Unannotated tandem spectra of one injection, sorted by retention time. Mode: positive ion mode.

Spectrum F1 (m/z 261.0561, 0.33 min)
strong (>30%): 261.0594
medium (5-30%): 84.0806 130.1113 136.0751 145.0478 195.9676 231.9844 241.0550 243.0741 255.0204

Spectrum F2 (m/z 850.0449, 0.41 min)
strong (>30%): 807.9909
medium (5-30%): 97.0278 232.9229 246.9376 247.9330 307.2515 319.9269 380.8422 404.0640 411.9365 416.0965 454.9017 487.3392 554.3744 583.9725 584.7478 612.0055 658.8154 670.6993 808.9767 810.0048 850.0389

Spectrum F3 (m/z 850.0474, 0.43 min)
strong (>30%): 808.0065
medium (5-30%): 157.0320 175.9797 231.0801 242.9815 245.9296 246.9181 258.9625 319.9297 347.9880 398.7986 431.9618 634.7653 644.8340 673.7497 675.9825 689.4508 762.6051 808.9810 809.0966 810.0061 850.0496

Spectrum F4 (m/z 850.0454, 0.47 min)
strong (>30%): 807.9951
medium (5-30%): 200.9572 212.9148 231.0808 253.9795 300.9260 321.9247 431.9399 451.9554 460.0156 479.0490 543.9673 574.9883 638.7633 675.8983 675.9833 681.8121 722.7322 738.7006 808.9986 809.9940 850.0342

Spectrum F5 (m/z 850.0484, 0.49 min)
strong (>30%): 808.0010
medium (5-30%): 184.9663 246.9196 278.9344 314.8503 314.8858 317.9370 386.8135 440.8451 462.9588 486.8471 560.5660 648.7878 650.6768 688.9782 742.6176 772.8157 787.8083 808.0922 808.9823 809.0229 850.0413

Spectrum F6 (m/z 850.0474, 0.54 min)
strong (>30%): 808.0065 809.0091
medium (5-30%): 226.9652 254.9748 269.9390 274.9792 320.9178 388.9908 404.7454 433.4680 439.9785 454.7891 483.0287 635.9697 664.9638 670.9975 675.9821 678.7642 695.9811 762.9912 808.8011 850.0593

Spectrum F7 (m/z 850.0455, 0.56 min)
strong (>30%): 807.9993
medium (5-30%): 212.9087 224.9172 236.9639 248.9053 304.9411 339.9308 341.8093 364.0650 388.9943 416.9154 534.0032 536.8644 563.9661 612.4702 655.0607 675.9597 807.6963 808.0545 808.9869 810.0008 850.0520

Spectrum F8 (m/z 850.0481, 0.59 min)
strong (>30%): 808.0059
medium (5-30%): 169.1099 205.9937 238.9506 240.9988 243.9340 245.9338 269.9265 317.9320 370.9772 377.6999 402.9540 563.9814 594.0154 619.8848 647.6488 656.8143 704.9565 739.7651 788.6043 807.9308 850.0436

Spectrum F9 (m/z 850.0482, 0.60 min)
strong (>30%): 808.0001
medium (5-30%): 115.0321 175.9897 258.9720 261.1049 292.9323 317.9353 419.9807 451.9699 532.2081 553.9598 594.7803 670.4050 675.9811 690.3141 692.8455 697.9031 729.7769 807.9205 808.9287 809.0034 810.0091

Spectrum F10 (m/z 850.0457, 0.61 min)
strong (>30%): 808.0066
medium (5-30%): 233.9974 245.9330 264.0896 283.9012 299.9244 317.9098 321.9521 347.9826 388.9857 404.8380 452.9518 544.9601 601.2263 631.3123 636.9459 655.9725 669.4213 675.9761 758.9879 808.9946 830.8029

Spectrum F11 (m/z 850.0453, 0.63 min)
strong (>30%): 808.0078
medium (5-30%): 164.0702 176.9995 225.8949 227.9269 244.9127 246.9227 258.9592 304.9801 319.9326 411.8993 433.9648 541.8792 563.9725 648.6899 675.9744 695.9779 698.8446 804.8220 809.0011 809.0516 850.0486

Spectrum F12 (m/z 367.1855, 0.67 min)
strong (>30%): 160.0799 367.1802
medium (5-30%): 155.0638 180.9013 198.9802 204.0042 220.1382 259.9836 264.9768 281.0439 298.9451 320.8732 321.0305 322.0903 322.1403 336.9831 338.9532

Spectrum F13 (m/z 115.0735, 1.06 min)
strong (>30%): 97.0641 115.0737
medium (5-30%): 75.0269 90.9475
weak (<5%): 96.8701

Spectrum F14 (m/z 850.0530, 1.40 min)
strong (>30%): 807.9998
medium (5-30%): 148.0463 216.8429 224.8805 250.9055 357.0729 398.9884 424.1584 434.9589 474.0766 488.9484 510.1560 512.2138 537.0880 589.9035 655.9485 655.9907 724.8758 769.1030 782.0734 810.0025 850.0486

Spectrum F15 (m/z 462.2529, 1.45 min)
strong (>30%): 283.1750
medium (5-30%): 89.0574 133.0841 147.0547 177.1095 277.0470 284.1809 462.2585
weak (<5%): 103.0382 109.0969 158.0781 162.9952 184.9937 190.9079 282.8372 285.1694 389.1774

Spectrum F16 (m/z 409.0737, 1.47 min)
strong (>30%): 177.0514 199.0429 233.0262
medium (5-30%): 83.0478 119.0339 127.0354 136.0619 145.0262 162.0391 177.0300 199.0199 200.0413 205.0220 215.1319 225.0356 247.1577 255.0023 281.0928 296.0764 302.1174 319.0450 350.0803

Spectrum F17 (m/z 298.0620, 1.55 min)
strong (>30%): 105.0330
medium (5-30%): 80.0579 103.0370 106.0374 123.0436 148.9677 173.0459 177.0582 219.0174 228.9961 235.1182 251.1472 281.0959 283.1715
weak (<5%): 233.0058

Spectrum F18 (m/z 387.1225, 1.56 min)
strong (>30%): 177.0529
medium (5-30%): 145.0267 148.1140 171.0949 177.0155 178.0602 290.0436 345.8707 363.0345 367.0422 387.1193
weak (<5%): 117.0339 204.0657 267.0448 343.1364 354.1291

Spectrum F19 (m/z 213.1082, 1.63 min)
strong (>30%): 213.1086
medium (5-30%): 75.0423 133.0537 144.0086 158.9061 196.1279 207.0494

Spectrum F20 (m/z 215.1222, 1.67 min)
strong (>30%): 215.1236
medium (5-30%): 157.9374 176.9736 189.9821 197.0621
weak (<5%): 172.0761

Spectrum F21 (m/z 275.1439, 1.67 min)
strong (>30%): 275.1425
medium (5-30%): 98.9753 132.0457 134.9985 143.0008 177.0476 255.0503 269.7206

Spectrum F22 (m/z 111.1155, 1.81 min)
strong (>30%): 111.1151
medium (5-30%): 78.9982 83.0872 93.0179 96.0165 97.0072 99.0131 106.0134

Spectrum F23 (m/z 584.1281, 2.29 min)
strong (>30%): 159.0127 177.0223 187.0372 229.0532 268.0738 283.0555 283.0751 309.0740 313.0768 362.0430 380.0820 381.3135 391.0231 415.0306 437.0735 438.0840 455.0911 458.0788 467.0655 484.2412 494.6736 584.1367

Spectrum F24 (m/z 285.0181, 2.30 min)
strong (>30%): 156.0105
medium (5-30%): 108.0428 109.0497 123.0905 155.9711 156.9760 191.9595 207.0477 214.9429 228.9715 237.0407 245.0412

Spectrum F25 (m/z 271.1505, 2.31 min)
strong (>30%): 271.1475
medium (5-30%): 143.0024 186.1316 191.0190 193.1205 230.8954 247.0930 251.0063 252.0904 253.1321 254.0733
weak (<5%): 256.1591

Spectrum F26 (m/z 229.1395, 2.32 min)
strong (>30%): 229.1381
medium (5-30%): 98.9745 113.9627 135.0739 135.9518 151.0342 163.9345 181.9371 192.9088 210.1440

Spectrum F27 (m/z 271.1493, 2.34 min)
strong (>30%): 271.1505
medium (5-30%): 79.0522 140.0379 150.0650 177.0022 247.0807
weak (<5%): 99.0419 142.9984 197.8057 197.9960 199.0501 221.0634 255.1616 266.9997

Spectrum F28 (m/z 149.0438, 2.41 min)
strong (>30%): 133.0127 149.0428
medium (5-30%): 146.0385

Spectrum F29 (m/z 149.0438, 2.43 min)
strong (>30%): 133.0146 149.0456
medium (5-30%): 89.0320 132.9953

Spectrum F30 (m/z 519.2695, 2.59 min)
strong (>30%): 160.0750 519.2742
medium (5-30%): 93.0686 121.0962 143.0707 143.1057 176.9971 211.0927 257.9937 277.0031 288.1478 293.1417 320.9876 329.9498 339.6653 340.0296 365.0752 406.8394 461.3946 499.2876 508.0146 517.2295

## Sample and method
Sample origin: Citrus sinensis
Mass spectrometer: maXis 4G
Sample: material: leaf; extract: ethanol (100%)
Data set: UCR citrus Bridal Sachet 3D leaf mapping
